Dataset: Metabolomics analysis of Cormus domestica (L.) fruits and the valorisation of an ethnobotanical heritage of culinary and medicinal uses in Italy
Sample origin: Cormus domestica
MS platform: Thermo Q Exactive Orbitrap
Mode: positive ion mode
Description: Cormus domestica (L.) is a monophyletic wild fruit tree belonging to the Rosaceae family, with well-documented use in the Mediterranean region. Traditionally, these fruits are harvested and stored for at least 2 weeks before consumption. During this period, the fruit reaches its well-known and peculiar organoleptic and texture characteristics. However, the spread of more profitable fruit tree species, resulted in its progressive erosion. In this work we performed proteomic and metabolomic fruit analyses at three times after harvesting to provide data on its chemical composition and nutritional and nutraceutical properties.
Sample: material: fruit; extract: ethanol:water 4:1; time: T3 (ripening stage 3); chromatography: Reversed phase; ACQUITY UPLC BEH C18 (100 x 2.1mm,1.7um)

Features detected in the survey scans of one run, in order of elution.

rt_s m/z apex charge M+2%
1 85.0282 3.1e6 - -
3 99.0803 9.4e5 - -
4 97.0283 2.0e6 - -
4 172.9921 2.1e6 - -
4 391.2837 1.0e6 - -
5 117.0544 2.0e6 - -
5 122.0962 2.0e6 - -
6 102.9700 4.0e6 - -
6 103.0388 1.5e6 - -
6 143.0336 1.6e6 - -
6 109.0283 1.1e6 - -
6 282.2789 6.9e6 1 -
6 99.0439 2.0e6 - -
6 255.2315 1.5e6 - -
6 283.2629 1.4e6 - -
6 123.0551 1.2e6 - -
7 130.1589 7.9e6 1 -
8 161.9693 1.5e6 - -
8 98.9840 1.1e6 - -
8 148.9755 1.3e6 - -
9 113.9635 1.6e6 - -
10 102.9701 4.3e6 - -
10 198.0969 9.1e5 - -
11 121.9659 1.5e6 - -
11 116.9717 9.0e5 - -
14 113.0231 1.3e6 - -
15 145.0493 5.1e6 - -
15 143.0337 1.5e6 - -
16 102.9701 4.0e6 - -
17 118.0861 6.3e6 - -
17 129.0520 4.3e6 - -
17 102.1276 3.4e6 - -
17 148.9756 1.2e6 - -
18 140.0680 8.6e5 - -
19 143.0337 1.7e6 1 -
22 150.9686 3.9e6 - -
22 164.9842 2.2e6 - -
22 159.9689 2.2e6 - -
22 173.9845 1.4e6 - -
22 136.9529 1.1e6 - -
22 175.9849 1.0e6 - -
22 122.9737 9.4e5 - -
23 84.9595 6.8e6 - -
23 149.0023 3.3e6 - -
23 125.0387 2.7e6 - -
23 111.0231 2.4e6 - -
23 121.0074 1.7e6 - -
23 139.0179 1.3e6 - -
23 146.1650 1.0e6 - -
23 173.0779 8.4e5 - -
24 100.0241 3.5e6 - -
24 158.9629 2.8e6 - -
24 191.0224 2.3e6 - -
24 174.9912 1.2e6 - -
24 146.0296 6.9e6 1 19
24 246.9436 5.2e6 - -
24 138.9912 4.7e6 - -
24 249.0453 4.6e6 1 19
24 152.0456 4.4e6 - -
24 160.0452 4.3e6 - -
24 144.9805 3.7e6 - -
24 140.9522 3.3e6 - -
24 231.0347 3.3e6 - -
24 152.0093 3.1e6 - -
24 346.9083 2.8e6 - -
24 73.0133 2.6e6 - -
24 328.8975 2.2e6 - -
24 442.8778 2.1e6 - -
24 129.0030 1.8e6 - -
24 159.0500 1.7e6 - -
24 256.0150 1.7e6 - -
24 160.9596 1.6e6 - -
24 175.0449 1.5e6 - -
24 257.9767 1.4e6 - -
24 240.9168 1.3e6 - -
24 312.9200 1.2e6 - -
24 90.5257 1.1e6 - -
24 79.0177 1.0e6 - -
24 176.0225 9.9e5 - -
24 288.9557 9.6e5 - -
24 251.0609 9.4e5 - -
24 270.9099 9.3e5 - -
24 183.9628 9.0e5 - -
24 222.9785 8.4e5 - -
24 181.0017 7.3e6 - -
24 179.0398 7.2e6 1 20
24 106.9630 6.9e6 - -
24 111.0093 6.7e6 1 -
24 198.9397 6.6e6 1 12
24 161.0292 6.3e6 1 15
24 165.0606 5.8e6 1 17
24 156.0139 5.7e6 1 -
24 171.9914 5.6e6 - -
24 88.9524 4.8e6 - -
24 248.0153 4.3e6 - -
24 151.0350 4.3e6 1 -
24 249.0122 4.1e6 - -
24 100.0242 3.9e6 - -
24 114.0398 3.8e6 1 21
24 241.9993 3.6e6 1 26
24 265.0228 3.4e6 - -
24 124.9735 3.3e6 - -
24 177.0067 3.2e6 - -
24 330.9307 3.2e6 1 26
24 176.9704 3.2e6 - -
24 215.9889 3.1e6 - -
24 250.9385 2.9e6 - -
24 262.9922 2.7e6 - -
24 239.9662 2.6e6 - -
24 182.9621 2.5e6 - -
24 109.0344 2.4e6 - -
24 70.9795 2.3e6 - -
24 82.0136 2.1e6 - -
24 142.9491 2.0e6 - -
24 286.9583 2.0e6 - -
24 174.0245 1.9e6 - -
24 344.9464 1.8e6 - -
24 152.9684 1.8e6 - -
24 398.9051 1.7e6 1 -
24 264.9542 1.7e6 - -
24 195.0174 1.5e6 - -
24 272.9430 1.5e6 - -
24 360.9239 1.5e6 - -
24 258.9277 1.4e6 - -
24 362.9568 1.4e6 - -
24 348.9411 1.4e6 - -
24 223.9885 1.3e6 - -
24 458.8550 1.3e6 - -
24 70.9804 1.3e6 - -
24 256.8942 1.2e6 - -
24 344.8754 1.1e6 - -
24 162.0072 1.1e6 - -
24 274.9401 1.0e6 - -
24 160.9929 1.0e6 - -
24 182.9021 9.9e5 - -
24 426.9000 9.9e5 - -
24 256.9296 9.4e5 - -
24 190.0022 9.3e5 - -
24 220.9432 8.9e5 - -
24 260.9243 8.7e5 - -
24 174.9753 8.5e5 - -
24 242.9140 8.3e5 - -
25 138.9891 3.3e6 - -
25 254.9324 1.7e6 - -
25 129.9790 1.1e6 - -
25 174.0608 1.1e6 - -
25 300.9738 1.0e6 - -
25 86.0255 1.0e6 - -
25 118.0347 9.4e5 - -
25 177.0241 8.5e5 - -
25 258.8913 8.4e5 - -
25 400.9380 8.4e5 - -
25 89.1072 8.3e5 - -
25 130.0861 2.8e6 - -
25 234.1809 8.9e5 - -
25 156.0419 4.0e6 - -
25 156.0766 1.7e6 - -
26 252.8822 7.2e6 - -
26 404.8273 6.5e6 1 42
26 488.7888 6.1e6 - -
26 420.8048 4.2e6 - -
26 490.7864 2.9e6 - -
26 338.8413 2.5e6 - -
26 168.9208 1.5e6 - -
26 472.8144 1.3e6 - -
26 422.8022 1.3e6 - -
26 276.9946 1.2e6 - -
26 324.8616 1.1e6 - -
26 254.8803 9.4e5 - -
26 504.7661 3.1e6 - -
26 572.7504 2.6e6 - -
26 574.7483 1.3e6 - -
26 189.0522 9.1e5 - -
26 442.7956 8.3e6 - -
26 526.7569 8.2e6 1 39
26 358.8343 7.1e6 - -
26 294.8431 6.8e6 - -
26 190.9117 6.2e6 - -
26 628.6903 4.8e6 - -
26 546.7270 4.4e6 - -
26 251.0304 4.3e6 - -
26 462.7654 3.0e6 - -
26 213.0745 3.0e6 - -
26 610.7181 3.0e6 - -
26 444.7935 2.7e6 - -
26 360.8323 2.0e6 - -
26 210.8818 2.0e6 - -
26 126.9205 1.9e6 - -
26 796.6133 1.8e6 - -
26 112.8955 1.7e6 - -
26 694.6796 1.6e6 - -
26 612.7165 1.5e6 - -
26 106.9504 1.3e6 - -
26 265.1116 1.3e6 - -
26 378.8039 1.2e6 - -
26 510.7831 8.8e5 - -
26 426.8218 8.5e5 - -
27 710.6535 3.8e6 - -
27 712.6517 2.3e6 - -
27 218.0423 2.1e6 - -
27 794.6152 2.0e6 - -
27 878.5755 1.7e6 - -
27 266.1595 1.4e6 - -
27 630.6885 1.3e6 - -
27 160.0368 1.2e6 - -
27 778.6411 9.8e5 - -
27 696.6776 9.7e5 - -
27 192.9098 8.3e5 - -
27 320.2347 3.8e6 - -
27 85.0279 7.4e6 - -
27 296.0657 4.1e6 - -
27 164.1279 2.5e6 - -
27 309.0579 7.8e6 - -
27 397.0741 6.1e6 - -
27 387.1470 5.8e6 - -
27 395.0581 4.1e6 - -
27 316.1236 3.8e6 - -
27 399.0893 3.5e6 - -
27 175.1187 3.4e6 - -
27 235.0210 3.3e6 - -
27 288.1287 3.2e6 - -
27 217.0108 3.0e6 - -
27 88.0391 2.4e6 - -
27 185.0321 1.5e6 - -
28 133.0605 8.1e6 - -
28 122.0809 7.9e6 - -
28 281.0629 6.4e6 - -
28 545.1482 5.6e6 - -
28 476.1603 4.9e6 - -
28 272.1336 4.8e6 - -
28 705.1843 3.4e6 - -
28 448.1654 3.0e6 - -
28 455.1155 2.4e6 - -
28 237.0366 1.5e6 - -
28 203.0314 9.8e5 - -
28 86.0599 7.4e6 - -
28 265.0914 6.0e6 - -
28 270.1180 5.8e6 - -
28 258.1096 5.7e6 - -
28 73.0282 5.5e6 - -
28 687.1736 3.3e6 - -
28 277.0317 2.6e6 - -
28 132.0652 2.0e6 - -
28 243.0262 1.2e6 - -
28 291.1071 5.9e6 - -
28 266.1231 5.7e6 - -
28 102.0548 4.8e6 - -
28 252.1074 4.6e6 - -
28 149.0265 4.4e6 - -
28 84.0442 3.2e6 - -
28 427.1441 3.1e6 - -
28 365.1651 2.6e6 - -
28 345.0580 2.6e6 - -
28 277.0915 2.4e6 - -
28 116.0340 2.4e6 - -
28 243.1185 2.3e6 - -
28 469.1545 2.2e6 - -
28 273.0967 2.1e6 - -
28 296.0975 1.7e6 - -
28 432.1706 1.6e6 - -
28 88.0472 1.1e6 - -
28 250.0918 1.0e6 - -
29 112.0472 7.2e6 - -
29 286.0919 7.0e6 - -
29 151.0386 6.5e6 - -
29 649.2176 6.5e6 1 -
29 169.0492 6.5e6 - -
29 193.0492 5.8e6 - -
29 187.0599 5.6e6 - -
29 451.1442 4.6e6 - -
29 110.0598 4.2e6 - -
29 223.0920 4.2e6 - -
29 205.0810 3.8e6 - -
29 225.0753 3.6e6 - -
29 235.0597 3.5e6 - -
29 310.1130 3.2e6 - -
29 194.1020 3.2e6 - -
29 261.0958 3.1e6 - -
29 135.0438 3.0e6 - -
29 430.1551 2.9e6 - -
29 282.1181 2.6e6 - -
29 243.0858 2.5e6 - -
29 490.1762 2.4e6 - -
29 207.0650 2.2e6 - -
29 327.1284 2.0e6 - -
29 157.0606 1.9e6 - -
29 177.0542 1.8e6 - -
29 235.0921 1.8e6 - -
29 328.1056 1.7e6 - -
29 353.0837 1.7e6 - -
29 177.0868 1.6e6 - -
29 74.0235 1.3e6 - -
29 150.0760 1.3e6 - -
29 205.0493 1.3e6 - -
29 84.0524 1.2e6 - -
29 303.1072 1.1e6 - -
29 195.1221 1.0e6 - -
29 123.0550 7.0e6 - -
29 176.0915 7.0e6 - -
29 191.1023 7.0e6 - -
29 144.0652 6.0e6 - -
29 296.1336 5.2e6 - -
29 272.1125 5.2e6 - -
29 295.1022 4.6e6 - -
29 190.1434 4.2e6 - -
29 458.1859 4.1e6 - -
29 123.0438 4.0e6 - -
29 171.0761 3.4e6 - -
29 458.1499 3.4e6 - -
29 260.0527 2.4e6 - -
29 113.0707 2.0e6 - -
29 249.1077 1.9e6 - -
29 173.0445 1.9e6 - -
29 287.0793 1.9e6 - -
29 201.0754 1.8e6 - -
29 386.1654 1.7e6 - -
29 414.1599 1.5e6 - -
29 323.1444 1.5e6 - -
29 100.0755 1.5e6 - -
29 585.1418 1.4e6 - -
29 190.0708 1.3e6 - -
29 123.0650 1.3e6 - -
29 107.0490 1.2e6 - -
29 208.0813 1.1e6 - -
29 505.1946 1.0e6 - -
29 81.2769 9.9e5 - -
29 164.0915 8.3e6 - -
29 337.0525 8.3e6 - -
29 139.0387 7.6e6 - -
29 202.1070 7.4e6 - -
29 131.1176 7.2e6 - -
29 124.0391 5.9e6 - -
29 116.0663 5.8e6 - -
29 219.0972 5.4e6 - -
29 144.1016 5.1e6 - -
29 116.0748 4.7e6 - -
29 351.0684 4.6e6 - -
29 192.0862 4.5e6 - -
29 234.0968 4.1e6 - -
29 259.1284 3.9e6 - -
29 278.1231 3.8e6 - -
29 220.0811 3.4e6 - -
29 123.0802 3.4e6 - -
29 246.0604 3.2e6 - -
29 114.0912 2.9e6 - -
29 161.0916 2.8e6 - -
29 224.1124 2.8e6 - -
29 277.1026 2.6e6 - -
29 75.0439 2.5e6 - -
29 171.0647 2.4e6 - -
29 337.1109 2.4e6 - -
29 178.1070 2.3e6 - -
29 339.1283 2.2e6 - -
29 168.0652 2.2e6 - -
29 216.0863 2.0e6 - -
29 235.0807 1.9e6 - -
29 384.1494 1.8e6 - -
29 291.1297 1.8e6 - -
29 276.1187 1.8e6 - -
29 201.0867 1.8e6 - -
29 236.1126 1.7e6 - -
29 173.0555 1.7e6 - -
29 167.0918 1.7e6 - -
29 74.0963 1.5e6 - -
29 357.1284 1.5e6 - -
29 324.1287 1.4e6 - -
29 370.1701 1.3e6 - -
29 82.0367 1.3e6 - -
29 200.0914 1.3e6 - -
29 264.1077 1.1e6 - -
29 275.1234 1.0e6 - -
30 261.0597 8.1e6 - -
30 175.0599 7.7e6 - -
30 194.1172 6.9e6 - -
30 102.1275 6.5e6 - -
30 218.1020 5.3e6 - -
30 130.0972 5.3e6 - -
30 173.0919 5.2e6 - -
30 139.0499 5.0e6 - -
30 314.0916 4.8e6 - -
30 227.0580 4.7e6 - -
30 187.1075 4.1e6 - -
30 219.1335 4.0e6 - -
30 178.0707 3.9e6 - -
30 190.1069 3.8e6 - -
30 220.1175 3.7e6 - -
30 131.0700 3.7e6 - -
30 162.1122 3.6e6 - -
30 153.0543 3.5e6 - -
30 232.1287 3.3e6 - -
30 243.0497 3.3e6 - -
30 332.1337 3.1e6 - -
30 208.1176 3.0e6 - -
30 217.1180 2.7e6 - -
30 280.1024 2.7e6 - -
30 137.0807 2.6e6 - -
30 191.0547 2.5e6 - -
30 233.1128 2.4e6 - -
30 172.0964 2.4e6 - -
30 126.0547 2.4e6 - -
